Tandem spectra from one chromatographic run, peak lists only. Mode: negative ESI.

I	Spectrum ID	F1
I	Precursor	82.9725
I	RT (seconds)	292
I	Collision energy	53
#m/z|norm. int.
51.5834|978
57.1537|780
66.6799|788
69.3540|999
//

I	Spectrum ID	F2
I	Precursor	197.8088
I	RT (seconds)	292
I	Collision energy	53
#m/z|norm. int.
61.9884|999
68.9960|252
91.9926|144
121.0795|75
160.8445|158
162.8399|364
197.8088|92
//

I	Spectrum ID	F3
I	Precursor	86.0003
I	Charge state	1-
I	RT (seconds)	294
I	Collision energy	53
#m/z|norm. int.
51.8239|40
58.8111|41
64.8928|37
86.0002|999
//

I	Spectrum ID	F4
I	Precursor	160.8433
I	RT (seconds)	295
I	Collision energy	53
#m/z|norm. int.
69.9965|81
80.9969|92
91.9933|104
116.9301|221
160.8435|999
//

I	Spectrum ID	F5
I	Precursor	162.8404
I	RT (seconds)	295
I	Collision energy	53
#m/z|norm. int.
61.9884|999
91.9912|32
107.1432|19
109.0131|17
116.9227|27
118.9942|60
138.9584|21
162.8408|236
//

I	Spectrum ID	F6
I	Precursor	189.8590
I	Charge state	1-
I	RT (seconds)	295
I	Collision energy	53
#m/z|norm. int.
56.5349|24
60.1421|26
61.9884|999
84.3292|25
85.2762|30
94.2382|27
125.2506|27
143.8666|415
145.3749|31
161.8773|327
182.5387|28
//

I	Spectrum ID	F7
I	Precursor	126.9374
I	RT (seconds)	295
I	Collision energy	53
#m/z|norm. int.
52.2546|57
72.1231|67
82.9466|999
91.9933|67
115.6360|68
//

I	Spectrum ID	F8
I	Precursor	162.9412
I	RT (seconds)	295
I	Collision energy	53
#m/z|norm. int.
61.9884|999
67.0247|19
91.9897|23
100.9271|27
116.9223|27
118.9938|64
//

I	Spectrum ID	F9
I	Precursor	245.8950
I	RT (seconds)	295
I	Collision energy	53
#m/z|norm. int.
61.9884|999
68.9959|13
//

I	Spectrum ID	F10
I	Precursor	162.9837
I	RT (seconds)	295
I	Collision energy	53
#m/z|norm. int.
61.9885|999
116.9223|44
118.9942|45
//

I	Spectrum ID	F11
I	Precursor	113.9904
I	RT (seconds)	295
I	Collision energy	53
#m/z|norm. int.
64.9965|169
68.9960|999
69.9996|942
91.9901|364
//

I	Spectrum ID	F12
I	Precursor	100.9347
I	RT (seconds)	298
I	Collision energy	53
#m/z|norm. int.
79.0720|207
83.8646|180
91.9920|478
100.9346|999
//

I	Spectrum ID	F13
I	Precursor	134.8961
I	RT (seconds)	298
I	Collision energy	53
#m/z|norm. int.
68.9301|53
99.9269|812
132.8242|61
134.8962|999
//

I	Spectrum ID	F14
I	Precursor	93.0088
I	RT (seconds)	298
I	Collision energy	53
#m/z|norm. int.
64.0069|168
65.0146|598
65.9988|252
93.0104|999
//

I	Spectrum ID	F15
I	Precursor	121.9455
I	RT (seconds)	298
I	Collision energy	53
#m/z|norm. int.
61.9883|999
79.8654|32
87.6795|29
91.9917|62
96.2563|29
//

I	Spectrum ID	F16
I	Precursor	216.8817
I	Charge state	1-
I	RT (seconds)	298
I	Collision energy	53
#m/z|norm. int.
61.9884|999
63.9261|37
69.0989|43
87.0747|46
91.9920|59
99.9270|490
104.1344|54
116.9301|305
124.8927|243
188.8947|62
199.8523|129
//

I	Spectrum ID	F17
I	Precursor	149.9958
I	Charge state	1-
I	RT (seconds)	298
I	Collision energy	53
#m/z|norm. int.
58.9993|859
65.9998|837
70.9834|799
95.8869|935
137.0555|999
//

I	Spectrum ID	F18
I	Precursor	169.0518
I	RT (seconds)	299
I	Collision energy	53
#m/z|norm. int.
67.0193|393
79.9580|325
83.0146|536
96.9606|408
126.0800|403
132.8692|552
134.8673|999
//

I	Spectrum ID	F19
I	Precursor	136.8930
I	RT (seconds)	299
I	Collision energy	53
#m/z|norm. int.
65.9986|240
91.9894|182
95.9493|156
99.9272|721
136.8931|999
//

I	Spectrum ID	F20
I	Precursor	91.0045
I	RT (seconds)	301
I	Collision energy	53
#m/z|norm. int.
56.6848|999
//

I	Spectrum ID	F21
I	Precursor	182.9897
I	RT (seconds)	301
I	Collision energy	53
#m/z|norm. int.
68.9959|999
112.9872|285
//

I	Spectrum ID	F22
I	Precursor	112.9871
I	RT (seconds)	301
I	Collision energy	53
#m/z|norm. int.
68.9959|999
112.9872|38
//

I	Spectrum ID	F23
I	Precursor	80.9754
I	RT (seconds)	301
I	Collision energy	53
#m/z|norm. int.
55.9133|900
62.9043|965
70.0609|999
71.0067|859
75.0694|885
//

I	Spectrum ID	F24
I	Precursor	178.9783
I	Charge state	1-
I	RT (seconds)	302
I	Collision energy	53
#m/z|norm. int.
58.6008|58
79.7733|56
83.0302|57
84.9913|999
91.9929|101
104.2168|61
//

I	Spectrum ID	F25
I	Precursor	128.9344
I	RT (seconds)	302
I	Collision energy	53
#m/z|norm. int.
56.0234|96
57.0111|105
76.0832|115
84.9437|999
99.9272|449
112.1230|112
//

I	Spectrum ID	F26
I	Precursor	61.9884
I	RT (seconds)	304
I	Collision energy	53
#m/z|norm. int.
61.9884|999
//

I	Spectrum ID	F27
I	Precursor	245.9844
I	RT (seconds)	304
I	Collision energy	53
#m/z|norm. int.
61.9884|999
68.9958|21
//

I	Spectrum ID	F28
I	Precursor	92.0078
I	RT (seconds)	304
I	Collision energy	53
#m/z|norm. int.
55.9761|708
58.0592|886
85.9750|999
//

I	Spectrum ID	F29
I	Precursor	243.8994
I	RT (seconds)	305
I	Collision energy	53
#m/z|norm. int.
53.9202|13
61.9885|999
89.9264|34
91.9931|15
99.9275|15
119.9255|18
183.0849|15
197.9070|25
215.1732|16
227.7788|17
243.8991|31
//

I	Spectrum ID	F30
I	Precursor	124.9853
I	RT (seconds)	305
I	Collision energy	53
#m/z|norm. int.
56.9227|27
61.9884|999
91.9906|46
96.0338|32
//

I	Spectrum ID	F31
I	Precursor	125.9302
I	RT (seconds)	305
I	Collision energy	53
#m/z|norm. int.
56.8019|140
61.9883|220
79.8354|162
109.6616|173
109.8297|154
112.0755|165
125.9303|999
//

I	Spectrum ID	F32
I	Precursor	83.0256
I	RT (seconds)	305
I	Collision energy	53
#m/z|norm. int.
66.9773|72
67.5525|53
70.7878|60
79.3597|59
83.0256|999
//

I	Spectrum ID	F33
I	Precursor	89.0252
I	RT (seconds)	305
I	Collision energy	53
#m/z|norm. int.
58.7679|165
89.0251|999
//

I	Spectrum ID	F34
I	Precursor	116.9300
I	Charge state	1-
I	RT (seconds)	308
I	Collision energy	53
#m/z|norm. int.
73.0297|15
91.9919|18
99.9270|999
116.9301|558
//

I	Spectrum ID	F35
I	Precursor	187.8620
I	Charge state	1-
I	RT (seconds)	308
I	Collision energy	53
#m/z|norm. int.
61.9884|999
91.9887|28
141.8696|514
159.8801|372
187.8625|40
//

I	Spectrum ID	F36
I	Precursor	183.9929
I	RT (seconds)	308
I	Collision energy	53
#m/z|norm. int.
50.9475|23
68.9958|999
69.9993|499
91.9917|27
112.9872|107
113.9906|218
137.9068|76
//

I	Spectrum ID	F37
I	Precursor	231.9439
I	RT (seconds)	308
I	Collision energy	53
#m/z|norm. int.
61.9884|999
75.9696|36
99.9269|294
146.9683|45
220.2421|38
//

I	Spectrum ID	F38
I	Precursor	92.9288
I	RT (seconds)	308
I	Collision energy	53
#m/z|norm. int.
64.0071|187
65.0147|999
65.9987|313
92.9290|439
//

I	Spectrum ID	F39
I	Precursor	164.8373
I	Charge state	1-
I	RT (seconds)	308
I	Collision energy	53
#m/z|norm. int.
61.9885|561
84.1033|160
127.0110|183
164.8379|999
//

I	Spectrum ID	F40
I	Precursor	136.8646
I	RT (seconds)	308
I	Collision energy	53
#m/z|norm. int.
51.9233|88
65.9988|246
99.9271|373
136.8645|999
//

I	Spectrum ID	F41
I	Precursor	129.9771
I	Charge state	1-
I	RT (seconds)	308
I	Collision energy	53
#m/z|norm. int.
61.9884|999
70.5783|76
92.1827|69
94.4624|69
98.9228|77
//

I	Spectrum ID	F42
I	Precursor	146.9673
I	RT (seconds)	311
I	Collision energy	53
#m/z|norm. int.
61.9884|999
//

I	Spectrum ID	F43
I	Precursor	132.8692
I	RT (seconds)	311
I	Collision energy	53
#m/z|norm. int.
62.8945|31
68.9959|911
91.9892|56
99.9269|61
112.9871|99
115.9224|72
132.8693|999
//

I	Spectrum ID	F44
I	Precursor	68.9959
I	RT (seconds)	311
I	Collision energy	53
#m/z|norm. int.
68.2142|96
69.0095|999
//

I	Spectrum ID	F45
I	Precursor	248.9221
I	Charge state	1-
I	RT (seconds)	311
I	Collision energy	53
#m/z|norm. int.
60.0541|66
61.9884|324
91.9924|153
99.9270|999
105.8733|100
116.9307|86
233.1157|86
//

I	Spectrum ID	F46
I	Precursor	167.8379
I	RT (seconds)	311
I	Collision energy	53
#m/z|norm. int.
57.2781|43
57.3702|41
57.7694|47
67.3785|50
71.1914|51
72.2575|50
76.1759|51
96.1517|56
98.0340|48
132.8695|999
167.8374|71
//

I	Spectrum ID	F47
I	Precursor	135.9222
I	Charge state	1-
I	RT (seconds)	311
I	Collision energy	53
#m/z|norm. int.
61.9884|999
91.9919|83
100.9273|125
103.9429|92
//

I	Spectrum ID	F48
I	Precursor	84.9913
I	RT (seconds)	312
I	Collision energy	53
#m/z|norm. int.
58.1423|102
58.2058|101
68.6056|114
69.5878|116
84.9914|999
//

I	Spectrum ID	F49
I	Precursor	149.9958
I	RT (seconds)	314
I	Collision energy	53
#m/z|norm. int.
52.9706|112
98.1247|170
106.0058|532
149.9957|999
//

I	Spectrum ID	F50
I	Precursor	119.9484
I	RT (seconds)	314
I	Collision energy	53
#m/z|norm. int.
61.9884|999
91.9908|27
93.2353|10
//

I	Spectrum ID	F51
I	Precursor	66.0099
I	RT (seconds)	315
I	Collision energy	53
#m/z|norm. int.
66.0098|999
//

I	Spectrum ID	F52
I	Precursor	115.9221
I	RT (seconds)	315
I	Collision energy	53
#m/z|norm. int.
69.9137|145
71.9265|138
99.9269|999
//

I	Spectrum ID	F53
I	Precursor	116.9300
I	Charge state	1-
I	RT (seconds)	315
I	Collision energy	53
#m/z|norm. int.
59.0626|53
64.6809|51
66.0101|89
79.8490|53
100.9271|999
//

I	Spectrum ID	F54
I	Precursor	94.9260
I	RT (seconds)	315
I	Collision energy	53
#m/z|norm. int.
51.4623|383
56.9451|401
58.0959|351
66.6852|445
70.7316|419
91.9893|474
94.9261|999
//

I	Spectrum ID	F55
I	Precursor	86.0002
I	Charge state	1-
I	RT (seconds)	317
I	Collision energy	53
#m/z|norm. int.
51.0550|28
86.0003|999
//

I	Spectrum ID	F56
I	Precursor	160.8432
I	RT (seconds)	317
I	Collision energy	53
#m/z|norm. int.
91.9930|120
116.9307|180
125.9876|90
160.8434|999
//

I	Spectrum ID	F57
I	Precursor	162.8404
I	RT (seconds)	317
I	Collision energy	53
#m/z|norm. int.
61.9884|999
67.0463|21
91.9914|40
118.9944|57
137.8645|21
162.8407|305
//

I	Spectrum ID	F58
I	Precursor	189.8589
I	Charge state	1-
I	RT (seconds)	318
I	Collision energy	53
#m/z|norm. int.
61.9662|31
61.9884|999
126.8331|33
127.8761|30
143.8666|466
147.1613|30
158.9951|27
161.8773|286
//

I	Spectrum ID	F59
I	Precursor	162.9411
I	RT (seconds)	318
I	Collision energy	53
#m/z|norm. int.
61.9884|999
66.0100|22
91.9935|30
116.9226|41
118.9941|49
//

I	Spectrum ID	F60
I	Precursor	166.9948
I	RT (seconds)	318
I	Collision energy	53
#m/z|norm. int.
53.0438|112
68.9959|999
95.1281|155
132.8696|490
//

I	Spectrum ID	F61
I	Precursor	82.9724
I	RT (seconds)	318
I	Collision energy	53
#m/z|norm. int.
58.1705|844
59.1549|795
67.3989|966
69.4019|924
79.8843|999
//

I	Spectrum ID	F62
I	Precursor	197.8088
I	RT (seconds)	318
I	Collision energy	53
#m/z|norm. int.
61.9883|999
68.9960|378
91.9918|139
103.9773|91
126.8869|86
132.9688|89
136.1740|76
160.8438|108
161.8655|85
162.8406|406
193.1491|86
197.8091|187
//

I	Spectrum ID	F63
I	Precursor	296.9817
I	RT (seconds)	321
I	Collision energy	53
#m/z|norm. int.
61.9888|25
68.9959|999
79.9581|59
112.9878|111
119.0518|80
156.1150|27
183.0138|121
184.9606|32
//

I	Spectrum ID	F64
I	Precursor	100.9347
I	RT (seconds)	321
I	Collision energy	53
#m/z|norm. int.
85.9500|150
100.9349|999
//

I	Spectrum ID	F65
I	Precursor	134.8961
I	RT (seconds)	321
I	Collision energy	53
#m/z|norm. int.
65.9529|44
99.9269|731
134.8962|999
//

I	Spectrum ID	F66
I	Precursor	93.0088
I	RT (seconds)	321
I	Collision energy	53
#m/z|norm. int.
55.0523|164
64.0067|303
65.0145|947
65.9988|193
93.0103|999
//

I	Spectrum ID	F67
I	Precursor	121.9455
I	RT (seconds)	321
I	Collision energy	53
#m/z|norm. int.
51.3540|29
57.0955|39
57.5956|27
60.0773|36
61.9884|999
73.3280|36
//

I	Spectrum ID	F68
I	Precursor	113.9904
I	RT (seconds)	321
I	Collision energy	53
#m/z|norm. int.
62.0639|148
68.9958|999
69.9993|942
87.0917|190
91.9895|324
//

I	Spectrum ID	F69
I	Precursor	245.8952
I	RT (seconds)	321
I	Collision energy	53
#m/z|norm. int.
61.9884|999
91.9903|11
245.8984|11
//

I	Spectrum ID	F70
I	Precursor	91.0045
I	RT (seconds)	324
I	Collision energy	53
#m/z|norm. int.
53.4163|706
62.3473|777
69.7738|868
76.1169|999
77.8916|850
//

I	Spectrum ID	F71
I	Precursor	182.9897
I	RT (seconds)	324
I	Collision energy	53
#m/z|norm. int.
68.9959|999
112.9872|283
//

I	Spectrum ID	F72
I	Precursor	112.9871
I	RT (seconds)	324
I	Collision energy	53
#m/z|norm. int.
68.9959|999
112.9872|40
//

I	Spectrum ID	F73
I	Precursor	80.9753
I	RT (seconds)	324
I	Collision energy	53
#m/z|norm. int.
53.0222|894
56.1669|998
73.2067|999
//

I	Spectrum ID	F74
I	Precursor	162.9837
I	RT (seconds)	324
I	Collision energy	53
#m/z|norm. int.
50.9517|22
61.9884|999
65.9989|35
90.8596|26
91.9922|40
116.9222|44
118.9941|77
129.0719|25
//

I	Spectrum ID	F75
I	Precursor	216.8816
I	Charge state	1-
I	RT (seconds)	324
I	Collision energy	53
#m/z|norm. int.
61.9883|999
64.0657|31
91.9923|58
99.9269|415
116.9299|175
124.8925|238
178.9050|73
199.8526|71
//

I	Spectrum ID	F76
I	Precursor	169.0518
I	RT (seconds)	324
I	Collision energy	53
#m/z|norm. int.
57.0343|279
61.9885|258
79.9577|355
83.0142|351
85.0299|398
96.9613|417
132.8686|334
134.8674|999
//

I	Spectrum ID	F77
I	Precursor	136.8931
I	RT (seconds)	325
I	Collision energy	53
#m/z|norm. int.
65.9988|446
79.9580|216
80.9660|214
91.9886|348
91.9935|337
93.0356|222
99.9270|900
131.1581|181
136.8930|999
//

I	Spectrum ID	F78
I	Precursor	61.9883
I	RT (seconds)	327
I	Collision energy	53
#m/z|norm. int.
61.9884|999
//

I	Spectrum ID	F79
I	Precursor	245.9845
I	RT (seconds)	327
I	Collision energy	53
#m/z|norm. int.
61.9884|999
68.9958|15
//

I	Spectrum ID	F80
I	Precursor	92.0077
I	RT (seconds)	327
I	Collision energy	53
#m/z|norm. int.
51.6926|734
59.6703|817
74.2625|999
//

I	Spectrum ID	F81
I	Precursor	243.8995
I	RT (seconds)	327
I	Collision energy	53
#m/z|norm. int.
61.9885|999
89.9266|42
117.1346|16
243.9003|43
//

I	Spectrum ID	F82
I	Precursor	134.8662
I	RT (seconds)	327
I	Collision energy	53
#m/z|norm. int.
91.9910|65
99.9270|420
134.8669|999
//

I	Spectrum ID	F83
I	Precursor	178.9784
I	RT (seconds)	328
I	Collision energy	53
#m/z|norm. int.
52.3023|62
53.7778|66
54.2450|60
55.0421|68
66.2143|64
73.7277|68
84.9913|999
125.1068|72
127.5714|85
//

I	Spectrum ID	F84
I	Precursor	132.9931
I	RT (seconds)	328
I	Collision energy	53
#m/z|norm. int.
64.9582|43
66.9114|38
68.9959|999
91.9910|80
112.9872|144
115.9227|115
//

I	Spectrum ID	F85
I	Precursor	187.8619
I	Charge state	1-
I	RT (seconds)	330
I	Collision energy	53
#m/z|norm. int.
61.9884|999
91.9877|23
99.9263|29
117.1086|23
141.8696|531
159.8800|357
187.8630|66
//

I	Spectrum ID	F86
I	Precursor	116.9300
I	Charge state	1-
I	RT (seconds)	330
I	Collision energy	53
#m/z|norm. int.
73.0298|22
91.9906|14
99.9270|999
116.9301|560
//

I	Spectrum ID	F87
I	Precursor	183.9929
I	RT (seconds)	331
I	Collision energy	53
#m/z|norm. int.
63.9112|22
68.9959|999
69.9993|540
72.9685|22
112.9871|78
113.9904|246
137.9068|80
160.8349|28
168.9834|34
//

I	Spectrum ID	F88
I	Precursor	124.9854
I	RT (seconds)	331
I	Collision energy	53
#m/z|norm. int.
61.9885|999
62.0932|32
89.0164|46
91.9902|79
//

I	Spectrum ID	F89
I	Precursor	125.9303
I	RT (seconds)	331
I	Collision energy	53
#m/z|norm. int.
57.0682|186
62.4864|165
66.4941|172
70.1160|182
79.5430|219
85.7426|193
125.9304|999
//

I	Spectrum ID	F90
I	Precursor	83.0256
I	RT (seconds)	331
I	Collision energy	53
#m/z|norm. int.
53.0548|57
53.8083|66
64.2185|73
68.6102|76
71.9405|66
83.0256|999
//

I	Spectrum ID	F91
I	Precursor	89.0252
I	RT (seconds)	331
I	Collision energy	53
#m/z|norm. int.
51.5774|140
55.6259|197
55.6286|150
58.6236|142
61.7621|149
72.9884|166
82.3780|157
83.6159|162
86.0515|147
89.0252|999
//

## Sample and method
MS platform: Thermo Q Exactive Orbitrap
Run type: blank
Title: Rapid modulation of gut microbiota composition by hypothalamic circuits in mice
